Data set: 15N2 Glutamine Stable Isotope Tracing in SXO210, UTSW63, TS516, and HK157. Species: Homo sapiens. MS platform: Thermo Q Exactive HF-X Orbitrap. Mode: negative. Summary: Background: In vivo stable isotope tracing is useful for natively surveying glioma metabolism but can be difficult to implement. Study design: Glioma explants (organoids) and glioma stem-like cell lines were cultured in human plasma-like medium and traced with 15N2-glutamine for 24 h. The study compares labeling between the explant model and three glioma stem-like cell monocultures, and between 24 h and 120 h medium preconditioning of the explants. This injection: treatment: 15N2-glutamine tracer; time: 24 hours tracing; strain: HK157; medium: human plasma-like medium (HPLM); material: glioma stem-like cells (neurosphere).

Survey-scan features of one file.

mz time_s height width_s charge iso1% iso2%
158.046 230 3.8e4 13 - - -
198.897 230 3.5e4 18 - - -
134.973 232 2.5e5 59 - - -
198.965 232 5.3e4 9 - - -
154.936 232 4.1e4 14 - - -
185.006 232 4.0e4 27 - - -
76.970 233 7.3e5 12 - - -
198.954 233 1.6e5 26 - - -
124.973 233 1.5e5 39 - - -
213.186 233 4.0e4 89 - - -
168.999 233 3.9e4 11 - - -
72.993 234 4.7e5 21 - - -
137.991 234 6.9e4 32 - - -
168.913 234 5.6e4 36 - - -
212.015 234 4.6e4 40 - - -
174.964 234 4.5e4 18 - - -
246.890 234 4.0e4 26 - - -
223.031 234 3.7e4 21 - - -
142.975 234 3.6e4 21 - - -
79.957 234 3.6e4 13 - - -
289.011 234 3.4e4 8 - - -
357.141 235 4.9e4 16 - - -
74.962 235 4.6e4 53 - - -
113.035 236 3.3e4 22 - - -
210.914 237 1.9e5 35 - - -
194.940 237 8.5e4 59 - - -
98.967 237 4.6e4 33 - - -
155.947 237 4.0e4 50 - - -
121.054 237 3.9e4 9 - - -
72.009 239 1.4e5 47 - - -
277.044 239 6.7e4 12 - - -
185.998 239 5.5e4 29 - - -
158.082 239 3.6e4 40 - - -
197.958 239 3.4e4 23 - - -
215.092 239 3.3e4 16 - - -
73.030 240 8.1e4 8 - - -
73.041 240 6.5e4 35 - - -
105.017 240 5.5e4 34 - - -
250.025 240 4.9e4 14 - - -
174.964 240 4.2e4 14 - - -
